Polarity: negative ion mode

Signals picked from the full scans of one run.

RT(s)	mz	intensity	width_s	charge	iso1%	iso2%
293	135.045	3.9e4	12	-	-	-
293	318.048	3.9e4	6	-	-	-
294	101.036	7.6e4	82	-	-	-
294	188.021	5.7e4	47	-	-	-
294	409.109	5.3e4	32	-	-	-
294	112.999	5.1e4	33	-	-	-
294	245.078	4.7e4	24	-	-	-
294	145.051	4.4e4	42	-	-	-
294	128.997	4.4e4	8	-	-	-
294	713.124	4.1e4	17	-	-	-
294	902.179	3.7e4	9	-	-	-
294	512.057	3.6e4	6	-	-	-
296	146.046	2.7e5	71	-	-	-
296	130.051	1.2e5	51	-	-	-
296	129.024	5.4e4	15	-	-	-
296	219.051	4.7e4	36	-	-	-
296	261.006	3.8e4	47	-	-	-
296	184.962	3.6e4	8	-	-	-
297	305.069	1.0e5	47	-	-	-
297	116.984	5.0e4	26	-	-	-
297	88.041	4.8e4	44	-	-	-
297	98.967	3.8e4	6	-	-	-
299	129.015	6.5e4	23	-	-	-
299	900.179	5.1e4	23	-	-	-
299	84.046	3.7e4	15	-	-	-
299	83.025	3.6e4	21	-	-	-
300	551.106	9.1e4	64	-	-	-
300	371.975	5.3e4	41	-	-	-
300	191.011	5.2e4	8	-	-	-
302	372.972	2.0e5	51	-	-	-
302	199.025	5.2e4	27	-	-	-
303	171.078	1.6e5	21	-	-	-
305	347.043	1.2e5	20	-	-	-
305	236.005	1.1e5	27	-	-	-
305	191.012	6.0e4	14	-	-	-
305	129.059	4.6e4	6	-	-	-
305	125.025	4.5e4	59	-	-	-
305	134.047	3.9e4	11	-	-	-
306	129.024	6.3e4	33	-	-	-
306	576.077	4.7e4	41	-	-	-
306	103.040	4.1e4	57	-	-	-
308	134.047	4.5e4	8	-	-	-
308	220.179	3.7e4	11	-	-	-
309	294.994	2.2e5	87	-	-	-
309	182.965	1.0e5	57	-	-	-
309	318.065	8.5e4	35	-	-	-
309	855.171	4.6e4	26	-	-	-
309	82.030	4.5e4	56	-	-	-
309	346.048	3.6e4	15	-	-	-
311	293.998	6.3e4	58	-	-	-
311	210.983	4.3e4	15	-	-	-
311	76.012	4.1e4	30	-	-	-
311	125.036	3.9e4	42	-	-	-
311	104.007	3.6e4	20	-	-	-
312	136.101	1.2e5	54	-	-	-
312	447.096	8.7e4	60	-	-	-
312	100.986	7.8e4	77	-	-	-
312	191.011	6.3e4	21	-	-	-
314	112.988	2.3e5	24	-	-	-
314	128.997	5.8e4	30	-	-	-
314	215.057	3.8e4	30	-	-	-
315	72.017	4.0e4	9	-	-	-
317	343.053	9.4e4	37	-	-	-
317	129.016	8.5e4	9	-	-	-
317	129.015	7.3e4	15	-	-	-
317	129.058	5.1e4	17	-	-	-
317	112.041	4.2e4	48	-	-	-
317	191.090	3.7e4	14	-	-	-
318	143.072	5.1e4	51	-	-	-
318	198.955	4.1e4	20	-	-	-
318	749.145	3.9e4	12	-	-	-
320	145.010	5.8e4	18	-	-	-
323	821.579	3.8e4	11	-	-	-
324	112.988	4.1e5	11	-	-	-
324	122.025	4.4e4	14	-	-	-
326	191.012	8.2e4	21	-	-	-
326	134.047	5.5e4	11	-	-	-
326	577.085	4.0e4	50	-	-	-
327	313.038	3.9e4	27	-	-	-
327	407.065	4.1e5	3	-	-	-
327	405.049	3.1e5	17	-	-	-
327	319.049	2.7e5	3	1	9	-
327	423.060	2.5e5	14	-	-	-
327	395.065	2.3e5	3	-	-	-
327	351.038	2.3e5	23	-	-	-
327	348.063	2.0e5	3	-	-	-
327	422.047	1.6e5	3	1	14	-
327	344.032	1.6e5	15	-	-	-
327	376.070	1.3e5	3	-	-	-
327	435.059	1.2e5	3	-	-	-
327	335.080	1.1e5	4	-	-	-
327	361.023	1.1e5	39	1	16	-
327	406.068	1.1e5	4	-	-	-
327	88.988	1.0e5	38	-	-	-
327	244.047	9.1e4	21	-	-	-
327	172.958	8.5e4	8	-	-	-
327	365.054	8.5e4	5	-	-	-
327	129.025	8.3e4	12	-	-	-
327	404.053	6.8e4	17	-	-	-
327	350.043	6.1e4	5	-	-	-
